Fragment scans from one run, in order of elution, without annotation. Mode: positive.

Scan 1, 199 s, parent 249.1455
# MZ | height
84.0465 | 0.07
101.0581 | 0.08
119.0827 | 0.05
125.0993 | 0.07
129.0873 | 0.09
142.0587 | 0.07
146.0388 | 0.08
146.9942 | 0.05
151.0774 | 0.08
155.1078 | 0.08
157.0653 | 0.08
161.0935 | 0.09
167.0696 | 0.07
172.9977 | 0.07
191.0889 | 0.06
212.0883 | 0.06
216.0544 | 0.10
217.0599 | 0.09
227.1197 | 0.06
236.1029 | 0.07
240.1262 | 0.12
249.1463 | 1.00

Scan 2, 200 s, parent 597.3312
# MZ | height
89.0578 | 0.18
133.0876 | 0.16
177.1096 | 0.06
178.1144 | 0.06
179.0716 | 0.06
184.0733 | 0.05
221.1440 | 0.04
239.1439 | 0.04
265.1633 | 0.04
289.1440 | 0.06
303.0933 | 0.04
309.1864 | 0.05
327.2058 | 0.06
341.1492 | 0.04
351.2202 | 0.04
361.0953 | 0.04
385.1783 | 0.04
416.1570 | 0.04
416.2333 | 0.04
436.1971 | 0.04
494.7515 | 0.04
503.3000 | 0.05
577.2935 | 0.04
587.3522 | 0.07
594.3167 | 0.07
594.8013 | 0.06
595.3474 | 0.16
597.3298 | 1.00

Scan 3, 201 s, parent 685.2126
# MZ | height
99.0530 | 0.04
133.0845 | 0.05
140.0426 | 0.04
159.1142 | 0.04
181.0497 | 1.00
182.0443 | 0.07
199.0609 | 0.08
207.0555 | 0.07
227.0961 | 0.05
237.0934 | 0.12
263.1374 | 0.08
279.1000 | 0.05
297.1111 | 0.38
307.0840 | 0.11
321.1660 | 0.06
323.1372 | 0.05
341.1429 | 0.05
343.1046 | 0.17
351.2173 | 0.06
355.1728 | 0.06
361.1599 | 0.05
363.1764 | 0.06
375.1725 | 0.05
382.0994 | 0.04
401.1588 | 0.05
637.6490 | 0.05
682.3539 | 0.05
683.2244 | 0.15

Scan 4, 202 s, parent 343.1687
# MZ | height
97.1012 | 0.06
99.0445 | 0.07
99.0837 | 0.06
109.0286 | 0.07
109.0972 | 0.15
121.1015 | 0.07
132.0604 | 0.09
135.0842 | 0.11
137.0619 | 0.09
162.0464 | 0.07
165.0481 | 0.08
171.0816 | 0.08
172.1212 | 0.08
181.0391 | 0.07
184.1013 | 0.08
187.1044 | 0.11
232.0836 | 0.07
233.0873 | 0.07
271.0623 | 0.07
273.0996 | 0.08
284.1103 | 0.08
291.0338 | 0.08
291.1990 | 0.13
315.1106 | 0.09
336.1797 | 0.07
341.2675 | 0.07
341.6593 | 0.08
343.1733 | 1.00

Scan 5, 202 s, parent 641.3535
# MZ | height
89.0593 | 0.08
136.0809 | 0.05
137.0588 | 0.05
153.0742 | 0.05
184.0785 | 0.05
189.0861 | 0.04
237.1104 | 0.05
247.0932 | 0.07
305.1507 | 0.04
311.1178 | 0.06
341.1228 | 0.05
351.1077 | 0.05
363.0407 | 0.04
384.6939 | 0.06
398.1351 | 0.05
415.1464 | 0.05
446.1399 | 0.07
454.1811 | 0.05
469.2578 | 0.05
485.1048 | 0.05
494.2592 | 0.05
627.2693 | 0.05
638.3487 | 0.09
638.4084 | 0.06
638.8544 | 0.14
639.2850 | 0.05
639.3865 | 0.07
641.3524 | 1.00

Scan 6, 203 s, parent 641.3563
# MZ | height
125.0998 | 0.04
133.0863 | 0.05
147.1194 | 0.06
151.0392 | 0.08
152.0391 | 0.06
160.0775 | 0.04
175.0409 | 0.04
177.1104 | 0.09
256.0595 | 0.04
268.1398 | 0.04
284.1016 | 0.04
296.0731 | 0.04
301.1299 | 0.05
319.1229 | 0.05
335.1979 | 0.08
388.1193 | 0.04
389.2007 | 0.04
393.2079 | 0.05
469.2314 | 0.06
475.2087 | 0.04
553.5626 | 0.05
603.1749 | 0.04
630.3802 | 0.07
638.3545 | 0.11
638.4045 | 0.05
638.8695 | 0.09
639.3246 | 0.10
641.3535 | 1.00

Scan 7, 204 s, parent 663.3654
# MZ | height
127.0368 | 0.11
157.0835 | 0.12
219.1227 | 0.11
221.1117 | 0.13
233.0703 | 0.13
269.1513 | 0.12
287.0544 | 0.12
301.1226 | 0.15
303.0154 | 0.12
307.1743 | 0.14
323.3542 | 0.13
337.2041 | 0.21
349.1956 | 0.15
361.0420 | 0.13
365.1897 | 0.15
376.6587 | 0.13
383.1474 | 0.14
392.0750 | 0.14
404.1583 | 0.12
416.1428 | 0.19
481.1332 | 0.12
536.1689 | 0.13
641.7560 | 0.12
660.3654 | 0.28
660.8297 | 0.15
660.8887 | 0.20
661.3768 | 0.19
663.3751 | 1.00

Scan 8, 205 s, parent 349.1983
# MZ | height
95.0460 | 0.02
99.0426 | 0.03
107.0830 | 0.05
125.0965 | 0.03
141.0370 | 0.02
161.0764 | 0.02
173.0638 | 0.02
173.1398 | 0.03
224.9591 | 0.02
226.1057 | 0.04
243.0795 | 0.03
256.2948 | 0.03
265.1322 | 0.03
267.8121 | 0.02
271.1346 | 0.02
287.1170 | 0.04
294.9435 | 0.03
306.1497 | 0.02
319.1379 | 0.02
322.1079 | 0.02
330.2075 | 0.02
333.2003 | 0.04
341.7054 | 0.03
347.0699 | 0.02
347.1461 | 0.06
347.1910 | 0.06
347.2268 | 0.03
349.1989 | 1.00

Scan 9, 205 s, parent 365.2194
# MZ | height
99.0469 | 0.22
123.0775 | 0.14
125.0971 | 0.17
127.0759 | 0.16
132.0903 | 0.10
150.0882 | 0.13
155.0022 | 0.11
161.1305 | 0.11
195.0645 | 0.14
195.1400 | 0.10
204.0704 | 0.16
207.1022 | 0.18
209.1120 | 0.17
215.1303 | 1.00
216.1392 | 0.20
218.1732 | 0.11
236.0763 | 0.11
237.1490 | 0.12
249.1131 | 0.18
260.1562 | 0.10
263.1284 | 0.13
307.1494 | 0.11
320.1123 | 0.11
325.0688 | 0.09
347.2048 | 0.40
349.1888 | 0.15
363.1799 | 0.42
363.2269 | 0.13

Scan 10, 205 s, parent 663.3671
# MZ | height
121.0643 | 0.10
139.0754 | 0.28
179.0933 | 0.09
181.0500 | 0.10
182.1212 | 0.13
205.9872 | 0.10
233.0754 | 0.13
272.0716 | 0.09
310.0558 | 0.09
334.1701 | 0.12
335.1791 | 0.26
337.1185 | 0.12
338.1755 | 0.13
347.1689 | 0.12
348.0508 | 0.10
361.1584 | 0.09
365.1886 | 0.09
381.1375 | 0.14
401.1184 | 0.10
405.1980 | 0.10
419.2036 | 0.10
466.1306 | 0.09
593.1958 | 0.10
652.8875 | 0.13
660.8577 | 0.30
661.3963 | 0.13
661.4898 | 0.12
663.3666 | 1.00

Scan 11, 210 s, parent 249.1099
# MZ | height
84.9573 | 0.06
113.9655 | 0.08
133.0814 | 0.08
136.0532 | 0.06
147.1164 | 0.05
160.0482 | 0.04
160.0822 | 0.07
163.1102 | 0.09
167.1010 | 0.08
171.0354 | 0.04
187.0784 | 0.06
197.1421 | 0.05
206.1211 | 0.08
229.0440 | 0.04
231.1022 | 0.04
241.2248 | 0.04
247.0773 | 0.10
249.1109 | 1.00

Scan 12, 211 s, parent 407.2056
# MZ | height
85.0290 | 0.04
101.0612 | 0.03
107.0894 | 0.05
190.0761 | 0.03
201.0948 | 0.03
215.1268 | 0.42
229.1326 | 0.04
232.0918 | 0.03
232.1453 | 0.04
241.0905 | 0.04
251.1249 | 0.23
252.1362 | 0.07
254.1044 | 0.05
257.1397 | 0.04
265.1415 | 0.07
275.1250 | 0.05
289.1455 | 0.05
293.0885 | 0.03
293.1331 | 0.03
362.0768 | 0.03
389.1944 | 0.09
390.1895 | 0.04
391.2378 | 0.04
405.1490 | 0.04
405.1862 | 0.16
405.2299 | 0.13
405.2789 | 0.04
407.2048 | 1.00

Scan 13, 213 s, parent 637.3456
# MZ | height
133.0650 | 0.10
163.0733 | 0.10
168.0720 | 0.10
177.0599 | 0.12
187.0291 | 0.11
203.1066 | 0.12
211.0338 | 0.09
263.1723 | 0.10
321.1635 | 0.18
333.2089 | 0.10
335.1529 | 0.10
341.1421 | 0.11
348.1453 | 0.10
350.1581 | 0.10
353.1565 | 0.09
367.2149 | 0.20
373.1620 | 0.14
384.2094 | 0.10
404.1589 | 0.10
411.6810 | 0.10
418.2332 | 0.10
454.6945 | 0.12
455.1823 | 0.11
467.2251 | 0.13
534.1290 | 0.10
601.3152 | 0.22
635.3400 | 0.32
637.3400 | 1.00

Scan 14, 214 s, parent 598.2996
# MZ | height
86.0959 | 0.09
93.0691 | 0.05
99.0447 | 0.05
124.9990 | 0.07
184.0731 | 1.00
191.0900 | 0.05
199.0739 | 0.05
232.1338 | 0.04
245.0689 | 0.04
268.1366 | 0.05
293.0983 | 0.05
301.1803 | 0.06
308.2298 | 0.05
343.1201 | 0.06
346.0999 | 0.05
353.1460 | 0.05
379.1704 | 0.05
391.1693 | 0.06
407.2087 | 0.05
506.1444 | 0.05
512.1595 | 0.05
561.3300 | 0.05
595.2614 | 0.06
595.3224 | 0.20
595.3455 | 0.22
596.2788 | 0.08
596.3613 | 0.15
598.3021 | 0.57

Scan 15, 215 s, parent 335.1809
# MZ | height
99.0454 | 0.05
99.0790 | 0.03
108.0317 | 0.04
159.0516 | 0.04
159.0829 | 0.04
163.0759 | 0.05
165.1272 | 0.04
170.0368 | 0.05
173.0745 | 0.06
177.0519 | 0.07
182.9512 | 0.03
185.0919 | 0.03
188.0638 | 0.03
193.1118 | 0.03
211.0052 | 0.04
228.1249 | 0.04
229.1349 | 0.03
239.1126 | 0.04
248.1054 | 0.05
255.1705 | 0.04
260.1035 | 0.03
265.1712 | 0.04
318.1461 | 0.03
332.0346 | 0.03
333.1248 | 0.05
333.1651 | 0.07
333.1885 | 0.08
335.1845 | 1.00

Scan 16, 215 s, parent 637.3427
# MZ | height
117.0264 | 0.08
168.0951 | 0.09
181.0491 | 0.06
191.0286 | 0.06
219.1034 | 0.07
231.1391 | 0.07
261.0527 | 0.08
267.1969 | 0.06
321.1650 | 0.10
329.1046 | 0.10
333.1594 | 0.06
342.1019 | 0.07
349.1011 | 0.12
349.1585 | 0.09
352.1995 | 0.09
355.1926 | 0.08
359.2302 | 0.07
365.1906 | 0.07
403.1676 | 0.08
415.1494 | 0.07
476.1988 | 0.07
589.1603 | 0.07
591.2941 | 0.07
634.2759 | 0.11
635.2649 | 0.26
635.3093 | 0.09
635.3712 | 0.07
637.3408 | 1.00

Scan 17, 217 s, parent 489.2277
# MZ | height
81.0678 | 0.10
99.0459 | 0.10
110.1068 | 0.11
180.0668 | 0.10
185.0419 | 0.10
235.0971 | 0.15
245.1328 | 0.09
257.1813 | 0.09
327.2213 | 0.16
329.1728 | 0.12
350.1304 | 0.12
368.1812 | 0.10
375.2217 | 0.11
376.0944 | 0.12
400.2366 | 0.10
407.1103 | 0.09
409.0712 | 0.10
428.0923 | 0.15
435.2533 | 0.12
460.6529 | 0.10
468.2035 | 0.16
468.9185 | 0.09
469.2882 | 0.14
474.2409 | 0.11
486.2689 | 0.18
487.1238 | 0.11
487.2372 | 0.10
489.2342 | 1.00

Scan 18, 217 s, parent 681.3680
# MZ | height
133.0648 | 0.07
137.0596 | 0.11
179.1084 | 0.08
200.0615 | 0.06
203.0668 | 0.07
215.1077 | 0.07
269.0750 | 0.07
305.1793 | 0.08
323.1789 | 0.09
335.1660 | 0.07
339.1786 | 0.09
341.1552 | 0.07
349.1994 | 0.07
351.2157 | 0.11
355.2777 | 0.08
357.1215 | 0.07
415.1597 | 0.08
427.0974 | 0.07
449.1714 | 0.08
503.2134 | 0.08
532.2986 | 0.08
587.6389 | 0.08
589.2860 | 0.08
611.3185 | 0.12
679.2945 | 0.10
679.3458 | 0.17
679.3859 | 0.10
681.3663 | 1.00

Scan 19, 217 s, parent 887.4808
# MZ | height
133.0847 | 0.09
167.0699 | 0.13
191.0667 | 0.15
195.0683 | 0.18
211.1380 | 0.11
230.0889 | 0.10
250.1525 | 0.12
258.1125 | 0.10
259.0930 | 0.10
271.1188 | 0.11
282.1007 | 0.09
297.1223 | 0.11
328.1086 | 0.09
358.0681 | 0.09
384.1667 | 0.09
386.1407 | 0.09
425.1721 | 0.13
441.1604 | 0.10
468.1181 | 0.10
471.2618 | 0.10
497.2307 | 0.10
530.6918 | 0.10
535.3364 | 0.09
539.2786 | 0.11
683.3257 | 0.10
742.8903 | 0.11
841.4760 | 0.10
887.4836 | 1.00

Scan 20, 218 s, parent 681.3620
# MZ | height
178.0781 | 0.06
199.1084 | 0.09
209.0807 | 0.04
229.0685 | 0.05
241.0479 | 0.05
264.0587 | 0.04
271.9271 | 0.06
294.0712 | 0.05
294.1255 | 0.05
302.0870 | 0.05
307.1749 | 0.06
326.1613 | 0.05
335.1807 | 0.07
351.2140 | 0.20
352.2023 | 0.07
355.1650 | 0.05
368.1458 | 0.08
385.1609 | 0.05
423.1406 | 0.05
431.1157 | 0.05
469.6725 | 0.04
519.2228 | 0.05
663.2554 | 0.04
663.3543 | 0.06
678.2617 | 0.05
678.4081 | 0.09
679.4188 | 0.06
681.3663 | 1.00

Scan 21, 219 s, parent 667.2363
# MZ | height
89.0560 | 0.09
177.1034 | 0.09
181.0584 | 0.15
243.0748 | 0.09
243.1067 | 0.09
263.1478 | 0.09
269.0844 | 0.09
279.1394 | 0.09
295.1810 | 0.10
311.0883 | 0.10
321.1672 | 0.09
335.1785 | 0.09
341.2292 | 0.09
345.1660 | 0.09
351.2177 | 0.24
372.1899 | 0.11
381.2202 | 0.11
440.1454 | 0.25
452.1198 | 0.10
478.1652 | 0.09
524.1852 | 0.11
599.3201 | 0.10
656.0208 | 0.10
663.2659 | 0.11
664.3267 | 0.10
665.2969 | 0.29
665.3611 | 0.24
667.2437 | 1.00

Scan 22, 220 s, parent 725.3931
# MZ | height
138.0863 | 0.04
165.0928 | 0.05
174.0708 | 0.05
184.0676 | 0.07
191.0491 | 0.04
213.0464 | 0.06
227.1262 | 0.05
247.0893 | 0.05
259.0634 | 0.05
267.9971 | 0.05
289.0733 | 0.06
313.1647 | 0.05
321.1459 | 0.05
367.2137 | 0.06
381.1474 | 0.05
384.7194 | 0.05
385.1750 | 0.04
393.2220 | 0.05
397.1638 | 0.05
401.1694 | 0.04
425.2680 | 0.05
472.7239 | 0.05
537.2847 | 0.07
549.2039 | 0.05
577.1407 | 0.05
707.3224 | 0.08
718.3421 | 0.05
725.3976 | 1.00

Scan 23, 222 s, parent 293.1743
# MZ | height
95.0714 | 0.09
108.0874 | 0.08
109.0713 | 0.09
115.0863 | 0.09
119.0867 | 0.09
136.0443 | 0.10
155.1075 | 0.10
179.0855 | 0.08
184.0980 | 0.10
186.9960 | 0.09
190.0734 | 0.10
191.1253 | 0.08
193.1213 | 0.08
197.0463 | 0.08
205.0777 | 0.09
209.0736 | 0.10
209.1143 | 0.18
231.0752 | 0.08
232.1261 | 0.08
233.1544 | 0.08
253.0686 | 0.09
262.1107 | 0.08
273.1773 | 0.09
275.1290 | 0.10
276.1703 | 0.08
291.1081 | 0.09
291.1554 | 0.19
293.1718 | 1.00

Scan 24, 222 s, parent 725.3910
# MZ | height
113.0216 | 0.03
119.0804 | 0.03
177.0928 | 0.04
194.1040 | 0.03
231.0626 | 0.05
250.0541 | 0.03
262.0714 | 0.05
292.0972 | 0.03
299.0923 | 0.05
307.1907 | 0.04
312.0268 | 0.04
321.1528 | 0.04
324.0869 | 0.03
343.1104 | 0.03
350.1100 | 0.04
351.2280 | 0.04
383.2010 | 0.03
385.2087 | 0.05
389.2102 | 0.04
403.2158 | 0.03
412.2415 | 0.03
489.2669 | 0.04
537.2274 | 0.04
569.2369 | 0.04
706.3826 | 0.03
722.2863 | 0.05
723.4118 | 0.04
725.3948 | 1.00

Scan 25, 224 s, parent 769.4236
# MZ | height
151.0688 | 0.04
161.0620 | 0.05
184.0721 | 0.06
255.0842 | 0.04
256.0293 | 0.04
319.3417 | 0.04
335.1343 | 0.04
367.2032 | 0.04
391.2207 | 0.04
401.1578 | 0.04
405.1913 | 0.06
421.2236 | 0.05
423.1937 | 0.04
424.1384 | 0.05
433.1476 | 0.04
435.2415 | 0.04
441.1951 | 0.05
443.1561 | 0.05
449.2438 | 0.06
452.2716 | 0.05
475.2224 | 0.04
477.2325 | 0.04
481.2067 | 0.04
497.2495 | 0.04
653.8320 | 0.04
727.1858 | 0.04
767.4238 | 0.06
769.4185 | 1.00

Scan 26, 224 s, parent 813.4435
# MZ | height
180.0270 | 0.03
181.0508 | 0.04
187.0491 | 0.04
210.0910 | 0.04
226.1249 | 0.04
293.0911 | 0.04
303.1831 | 0.03
326.1106 | 0.04
351.1359 | 0.03
383.2072 | 0.03
397.1994 | 0.06
418.0444 | 0.03
421.1957 | 0.03
424.9861 | 0.05
449.2538 | 0.04
462.2535 | 0.04
468.1890 | 0.03
477.1889 | 0.04
480.1256 | 0.03
489.2531 | 0.03
509.2709 | 0.04
545.3353 | 0.03
557.6710 | 0.03
605.7405 | 0.03
699.1557 | 0.03
703.1901 | 0.04
802.6763 | 0.03
813.4457 | 1.00

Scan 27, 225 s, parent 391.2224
# MZ | height
83.0833 | 0.23
125.0974 | 0.23
126.0275 | 0.22
149.0577 | 0.26
156.1074 | 0.25
161.0592 | 0.20
171.0459 | 0.24
184.1100 | 0.28
195.1057 | 0.22
203.1299 | 0.43
206.0761 | 0.22
211.0977 | 0.22
213.1141 | 0.22
215.1281 | 0.22
217.1497 | 0.26
222.0743 | 0.37
227.1291 | 0.43
231.1225 | 0.63
273.1141 | 0.21
277.0559 | 0.22
323.1137 | 0.21
372.2015 | 0.28
373.2241 | 0.83
376.2121 | 0.22
379.6726 | 0.23
389.1365 | 0.22
389.1938 | 1.00
389.2507 | 0.23

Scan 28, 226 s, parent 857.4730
# MZ | height
87.0450 | 0.03
133.1006 | 0.03
138.1002 | 0.04
193.0737 | 0.04
312.1335 | 0.04
337.1653 | 0.06
350.0525 | 0.04
375.0688 | 0.03
405.2074 | 0.03
407.2192 | 0.05
425.2315 | 0.04
435.2436 | 0.05
440.0772 | 0.05
441.9137 | 0.04
443.1772 | 0.05
452.0653 | 0.04
463.2085 | 0.03
471.1588 | 0.04
505.2769 | 0.04
546.7088 | 0.04
552.2458 | 0.03
567.1870 | 0.04
669.3392 | 0.03
710.2043 | 0.04
797.6547 | 0.07
854.5292 | 0.05
855.4604 | 0.05
857.4722 | 1.00

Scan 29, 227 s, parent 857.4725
# MZ | height
181.0517 | 0.04
183.0637 | 0.03
231.0051 | 0.03
235.0974 | 0.04
279.0838 | 0.03
331.1147 | 0.03
334.1032 | 0.03
351.2073 | 0.03
352.2793 | 0.03
419.2480 | 0.04
434.2249 | 0.03
437.2729 | 0.04
439.2045 | 0.03
453.2651 | 0.03
459.2294 | 0.03
475.2042 | 0.03
495.1971 | 0.03
509.2393 | 0.03
515.2543 | 0.03
527.1257 | 0.03
588.3401 | 0.03
647.2358 | 0.03
648.1289 | 0.03
681.6831 | 0.03
705.6031 | 0.03
854.3843 | 0.03
855.4335 | 0.03
857.4677 | 1.00

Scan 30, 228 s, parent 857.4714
# MZ | height
89.0580 | 0.03
104.1102 | 0.04
247.0646 | 0.04
270.0744 | 0.03
275.0828 | 0.03
299.1712 | 0.06
309.1095 | 0.03
339.0901 | 0.05
350.1133 | 0.03
388.6576 | 0.04
399.1852 | 0.03
400.1246 | 0.04
429.1783 | 0.05
445.1402 | 0.03
467.1529 | 0.03
488.1273 | 0.04
504.1250 | 0.03
511.1909 | 0.04
551.1351 | 0.03
625.2317 | 0.03
655.5038 | 0.03
665.1514 | 0.04
749.6966 | 0.03
750.1028 | 0.04
853.3691 | 0.03
853.4728 | 0.07
854.5149 | 0.05
857.4670 | 1.00

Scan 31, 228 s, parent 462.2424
# MZ | height
89.0607 | 0.05
99.0425 | 0.07
121.0748 | 0.09
155.0933 | 0.06
163.0749 | 0.06
173.0133 | 0.05
189.0352 | 0.05
199.1333 | 0.06
202.2301 | 0.06
215.1241 | 0.06
227.1313 | 0.06
239.9508 | 0.06
247.0744 | 0.08
261.1767 | 0.07
263.0963 | 0.05
279.1026 | 0.07
284.1569 | 0.08
374.1875 | 0.09
389.1923 | 0.05
442.2533 | 0.10
442.7484 | 0.11
447.2232 | 0.08
457.1901 | 0.06
459.2358 | 0.22
459.2618 | 0.24
459.7266 | 0.06
460.2495 | 0.06
462.2404 | 1.00

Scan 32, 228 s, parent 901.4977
# MZ | height
159.0691 | 0.03
191.0784 | 0.04
193.0132 | 0.04
217.1218 | 0.05
225.0372 | 0.04
288.0837 | 0.03
363.1160 | 0.03
376.0230 | 0.03
390.1833 | 0.04
405.2042 | 0.03
443.1666 | 0.03
465.1310 | 0.03
471.2084 | 0.03
473.2876 | 0.03
477.2881 | 0.03
495.2662 | 0.03
517.1736 | 0.04
542.0457 | 0.03
551.7031 | 0.03
553.1918 | 0.03
591.2366 | 0.03
591.7856 | 0.03
615.0936 | 0.03
648.6381 | 0.03
764.2101 | 0.03
880.4960 | 0.04
899.4945 | 0.04
901.4999 | 1.00

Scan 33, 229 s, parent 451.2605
# MZ | height
95.0835 | 0.12
121.0727 | 0.07
143.1156 | 0.06
159.0659 | 0.06
179.1168 | 0.06
184.0684 | 0.06
194.1255 | 0.07
209.0828 | 0.07
215.1306 | 0.20
227.1346 | 0.07
249.0692 | 0.10
259.1769 | 0.06
272.1037 | 0.07
275.1301 | 0.07
295.1576 | 0.09
295.1752 | 0.10
305.0632 | 0.09
333.1694 | 0.10
334.1458 | 0.08
335.1792 | 0.08
336.1882 | 0.10
375.1870 | 0.09
408.1796 | 0.08
442.2435 | 0.12
442.7602 | 0.16
448.2056 | 0.09
448.2573 | 0.07
449.2470 | 1.00

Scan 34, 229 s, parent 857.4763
# MZ | height
93.0397 | 0.06
127.0775 | 0.07
184.0736 | 0.06
186.0287 | 0.06
229.0612 | 0.09
348.0388 | 0.06
373.0676 | 0.06
400.1207 | 0.06
415.6955 | 0.06
423.1337 | 0.06
423.2081 | 0.06
433.2484 | 0.08
442.4526 | 0.07
468.2665 | 0.07
526.2707 | 0.07
536.0507 | 0.07
540.1410 | 0.06
547.3012 | 0.07
548.0958 | 0.06
590.6749 | 0.09
609.4649 | 0.06
630.2365 | 0.07
631.7272 | 0.07
662.4019 | 0.07
676.8235 | 0.06
787.7783 | 0.08
853.4084 | 0.06
857.4713 | 1.00

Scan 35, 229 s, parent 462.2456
# MZ | height
90.0665 | 0.05
97.0654 | 0.06
99.0821 | 0.05
145.0852 | 0.04
147.0833 | 0.04
157.0957 | 0.04
215.1285 | 0.16
228.0852 | 0.04
234.0959 | 0.04
259.1536 | 0.06
267.1021 | 0.04
276.1517 | 0.04
279.1714 | 0.04
299.1417 | 0.04
309.1270 | 0.05
352.1628 | 0.04
363.7009 | 0.05
404.1409 | 0.04
404.2209 | 0.04
417.6592 | 0.04
425.2451 | 0.05
425.2756 | 0.04
452.6949 | 0.04
459.2372 | 0.16
459.7385 | 0.13
460.2016 | 0.07
460.2552 | 0.07
462.2432 | 1.00

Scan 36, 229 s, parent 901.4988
# MZ | height
131.0855 | 0.04
146.0707 | 0.04
147.0793 | 0.03
154.0633 | 0.04
223.1449 | 0.03
227.1279 | 0.04
245.0527 | 0.03
245.1401 | 0.04
279.9673 | 0.03
287.0914 | 0.03
321.1599 | 0.04
345.1349 | 0.03
409.2067 | 0.05
461.2770 | 0.04
477.2489 | 0.06
491.2363 | 0.04
501.1402 | 0.04
507.0748 | 0.03
522.2761 | 0.04
568.1177 | 0.03
581.1871 | 0.04
586.1313 | 0.03
590.3953 | 0.03
700.2737 | 0.04
898.5629 | 0.04
899.4201 | 0.04
899.5164 | 0.04
901.5007 | 1.00

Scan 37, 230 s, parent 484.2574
# MZ | height
122.1040 | 0.03
124.0816 | 0.03
133.0998 | 0.05
143.1082 | 0.05
149.0937 | 0.05
181.0829 | 0.04
215.1285 | 0.05
265.0444 | 0.05
283.0710 | 0.04
365.1973 | 0.04
365.7221 | 0.04
377.2065 | 0.04
379.1631 | 0.03
388.2096 | 0.05
398.2340 | 0.03
409.2216 | 0.04
425.1976 | 0.04
464.1808 | 0.04
464.2565 | 0.10
465.7521 | 0.04
466.8224 | 0.05
469.1585 | 0.04
481.2416 | 0.29
481.2840 | 0.09
481.7481 | 0.15
482.2456 | 0.12
482.3081 | 0.04
484.2564 | 1.00

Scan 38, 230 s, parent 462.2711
# MZ | height
97.0990 | 0.29
121.0798 | 0.58
121.0990 | 0.33
133.0873 | 1.00
153.0926 | 0.42
198.0822 | 0.29
199.1194 | 0.30
199.1382 | 0.28
209.1152 | 0.36
215.1295 | 0.63
225.1039 | 0.70
249.1494 | 0.28
329.6513 | 0.29
333.0628 | 0.31
339.1692 | 0.29
357.1445 | 0.26
359.1910 | 0.29
366.2134 | 0.45
403.2154 | 0.25
417.1891 | 0.26
442.2545 | 0.46
444.1809 | 0.28
445.2100 | 0.29
453.2758 | 0.26
459.2381 | 0.28
459.2682 | 0.70
460.2238 | 0.28
460.2699 | 0.64

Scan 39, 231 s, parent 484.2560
# MZ | height
107.0873 | 0.06
109.0651 | 0.06
131.0710 | 0.06
133.0853 | 0.10
135.1241 | 0.06
163.1191 | 0.09
173.0794 | 0.06
177.1122 | 0.07
189.1112 | 0.14
191.1281 | 0.06
201.0686 | 0.06
209.1223 | 0.10
215.1362 | 0.10
239.1453 | 0.08
243.1102 | 0.06
255.1709 | 0.09
281.1357 | 0.08
283.1487 | 0.13
331.1342 | 0.06
347.2063 | 0.08
448.7349 | 0.06
464.2701 | 0.06
464.7571 | 0.09
481.2431 | 0.42
481.7454 | 0.09
481.7818 | 0.06
482.2547 | 0.12
484.2548 | 1.00

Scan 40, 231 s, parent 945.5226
# MZ | height
207.1383 | 0.03
225.0542 | 0.03
268.1158 | 0.03
329.1688 | 0.03
343.1211 | 0.03
374.0650 | 0.05
406.1183 | 0.04
414.1740 | 0.03
443.1817 | 0.04
450.1770 | 0.03
463.0293 | 0.03
477.2607 | 0.05
510.3109 | 0.03
524.8192 | 0.04
533.3062 | 0.03
565.1768 | 0.04
589.8008 | 0.03
618.0924 | 0.03
632.2285 | 0.04
649.1321 | 0.03
757.4631 | 0.03
783.2824 | 0.03
790.1711 | 0.03
941.6125 | 0.04
941.9130 | 0.04
942.6105 | 0.04
943.3713 | 0.03
945.5251 | 1.00

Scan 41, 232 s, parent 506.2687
# MZ | height
89.0565 | 0.05
171.1007 | 0.05
189.1355 | 0.05
215.1281 | 0.22
217.1125 | 0.06
219.1388 | 0.04
222.1555 | 0.05
234.9984 | 0.05
263.0782 | 0.06
265.1390 | 0.05
289.0931 | 0.04
303.1856 | 0.05
305.1561 | 0.05
316.0911 | 0.05
324.1449 | 0.04
341.1588 | 0.04
421.2729 | 0.06
423.0883 | 0.04
431.2561 | 0.06
464.7654 | 0.04
473.2920 | 0.05
486.2829 | 0.08
486.7727 | 0.08
491.3055 | 0.05
503.2599 | 0.34
503.7589 | 0.14
504.2886 | 0.05
506.2739 | 1.00

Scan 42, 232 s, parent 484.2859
# MZ | height
89.0604 | 0.41
102.0662 | 0.19
121.0782 | 0.25
156.0914 | 0.14
165.0541 | 0.16
167.1116 | 0.36
177.0532 | 0.19
177.1178 | 0.26
178.1148 | 0.16
189.1094 | 0.21
215.1268 | 1.00
216.1263 | 0.18
265.1383 | 0.17
266.0636 | 0.20
278.1454 | 0.18
303.1733 | 0.40
304.1814 | 0.39
316.1994 | 0.14
317.1347 | 0.17
391.1649 | 0.15
430.2224 | 0.17
464.2690 | 0.19
475.2844 | 0.16
481.2467 | 0.49
481.2833 | 0.39
481.7495 | 0.39
482.1889 | 0.16
482.2742 | 0.21

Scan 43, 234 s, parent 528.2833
# MZ | height
89.0589 | 0.04
97.0787 | 0.04
165.1203 | 0.04
174.0785 | 0.05
185.1277 | 0.04
189.1078 | 0.08
215.1238 | 0.07
216.1303 | 0.05
217.0784 | 0.04
221.1239 | 0.04
251.1240 | 0.05
282.1401 | 0.04
303.1583 | 0.05
317.1325 | 0.07
368.1999 | 0.04
388.7135 | 0.04
442.2457 | 0.04
445.0887 | 0.05
451.2804 | 0.05
472.2475 | 0.04
475.3003 | 0.04
508.2849 | 0.12
511.2680 | 0.04
523.7754 | 0.05
525.2728 | 0.07
525.7835 | 0.21
526.2512 | 0.08
528.2787 | 1.00

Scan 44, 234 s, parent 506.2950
# MZ | height
89.0591 | 0.40
107.0824 | 0.16
133.0921 | 0.26
144.0749 | 0.14
155.1002 | 0.19
161.0757 | 0.20
175.0839 | 0.14
177.1137 | 0.15
190.1234 | 0.17
196.1180 | 0.15
199.1337 | 0.25
215.1288 | 1.00
259.1582 | 0.26
263.1152 | 0.15
279.1488 | 0.17
303.1793 | 0.15
305.1385 | 0.14
306.1647 | 0.17
315.1600 | 0.17
331.1493 | 0.25
369.1933 | 0.20
447.2278 | 0.20
487.2199 | 0.18
497.2956 | 0.19
503.2231 | 0.28
503.2672 | 0.97
504.2635 | 0.35
504.3338 | 0.14

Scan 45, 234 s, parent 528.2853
# MZ | height
95.0510 | 0.04
125.1012 | 0.06
133.0848 | 0.08
174.0805 | 0.05
189.0443 | 0.05
189.1091 | 0.06
208.0869 | 0.04
215.1297 | 0.20
229.1441 | 0.04
233.0905 | 0.04
239.1385 | 0.05
303.1756 | 0.08
305.1147 | 0.04
321.1637 | 0.06
359.1256 | 0.09
362.1795 | 0.05
373.1664 | 0.05
431.7585 | 0.04
480.2350 | 0.05
508.2776 | 0.05
508.7915 | 0.13
511.2963 | 0.04
525.2747 | 0.29
525.6220 | 0.05
525.7792 | 0.08
526.2804 | 0.10
526.7620 | 0.05
528.2820 | 1.00

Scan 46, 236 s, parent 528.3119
# MZ | height
89.0576 | 0.15
132.0767 | 0.18
133.0863 | 0.65
145.0843 | 0.27
151.0761 | 0.16
153.0889 | 0.27
167.1050 | 0.15
171.0989 | 0.29
183.0993 | 0.23
189.1100 | 0.16
215.1286 | 1.00
216.1331 | 0.21
225.1130 | 0.15
236.1400 | 0.15
318.0916 | 0.15
325.1528 | 0.16
347.1985 | 0.17
387.0878 | 0.16
391.2449 | 0.22
412.3865 | 0.21
435.2443 | 0.26
436.2739 | 0.21
436.6947 | 0.15
491.2137 | 0.19
514.2912 | 0.15
525.2678 | 0.36
526.1727 | 0.16
526.2786 | 0.31

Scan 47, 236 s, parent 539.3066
# MZ | height
125.0598 | 0.12
163.0676 | 0.09
172.0956 | 0.08
183.1012 | 0.08
206.9948 | 0.08
215.1301 | 0.40
311.0617 | 0.09
311.2048 | 0.09
325.1834 | 0.08
333.2020 | 0.09
337.1682 | 0.11
363.0241 | 0.10
406.7124 | 0.09
410.2296 | 0.10
413.6509 | 0.09
442.2532 | 0.16
449.2313 | 0.15
480.2254 | 0.09
486.2937 | 0.10
503.2646 | 0.10
521.3099 | 0.09
523.1711 | 0.11
530.3060 | 0.46
530.7977 | 0.22
536.2823 | 0.24
536.3264 | 0.23
536.7810 | 0.20
537.3369 | 1.00

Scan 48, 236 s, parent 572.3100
# MZ | height
75.0398 | 0.05
89.0603 | 0.08
171.1196 | 0.04
213.1400 | 0.05
215.1290 | 0.19
228.1280 | 0.05
245.0769 | 0.06
245.1424 | 0.05
255.1170 | 0.05
257.1888 | 0.06
268.1042 | 0.04
279.1596 | 0.07
286.1580 | 0.06
304.0540 | 0.08
321.1653 | 0.06
365.1893 | 0.08
485.1593 | 0.05
487.2955 | 0.06
513.2388 | 0.06
517.3117 | 0.06
535.3239 | 0.05
536.4040 | 0.05
567.9152 | 0.05
569.2983 | 0.37
569.3432 | 0.08
569.8143 | 0.09
570.3033 | 0.17
572.3090 | 1.00

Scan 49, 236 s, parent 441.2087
# MZ | height
127.1131 | 0.04
131.0830 | 0.03
143.1199 | 0.05
149.0994 | 0.04
153.0900 | 0.05
178.0821 | 0.04
183.0963 | 0.06
183.9948 | 0.05
204.0209 | 0.04
207.0057 | 0.05
212.0970 | 0.04
231.0541 | 0.06
245.0622 | 0.07
253.1033 | 0.04
258.1235 | 0.04
291.1939 | 0.04
306.1672 | 0.04
310.1208 | 0.05
347.9412 | 0.04
357.1845 | 0.04
391.2394 | 0.05
407.2438 | 0.07
409.0042 | 0.04
423.2713 | 0.04
438.2735 | 0.05
439.2324 | 0.17
439.2774 | 0.06
441.2120 | 1.00

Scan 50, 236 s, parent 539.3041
# MZ | height
93.0689 | 0.07
105.0731 | 0.09
155.1468 | 0.07
199.0941 | 0.10
201.1264 | 0.08
215.1296 | 0.25
216.1322 | 0.12
221.1239 | 0.09
235.1269 | 0.11
253.1407 | 0.07
259.1817 | 0.07
287.0743 | 0.07
299.2123 | 0.07
309.1791 | 0.07
345.6952 | 0.07
399.2396 | 0.08
433.2413 | 0.08
439.2658 | 0.11
449.2556 | 0.08
454.7665 | 0.08
509.2188 | 0.09
514.1847 | 0.08
530.3020 | 0.23
530.8053 | 0.09
536.2744 | 0.10
536.3229 | 0.28
537.3362 | 1.00
539.3026 | 0.19

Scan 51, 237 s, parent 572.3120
# MZ | height
89.0581 | 0.06
93.0688 | 0.04
123.0413 | 0.04
133.0859 | 0.08
153.0936 | 0.05
185.1161 | 0.05
209.1698 | 0.05
215.1273 | 0.14
216.1309 | 0.09
219.0805 | 0.04
246.1824 | 0.04
251.0797 | 0.07
259.1595 | 0.06
300.1120 | 0.04
330.1451 | 0.04
359.0974 | 0.04
361.1227 | 0.06
406.1973 | 0.04
420.7029 | 0.04
479.1531 | 0.04
530.3164 | 0.05
535.2980 | 0.05
537.3168 | 0.05
552.8158 | 0.09
569.3044 | 0.18
569.8033 | 0.15
570.3105 | 0.04
572.3076 | 1.00
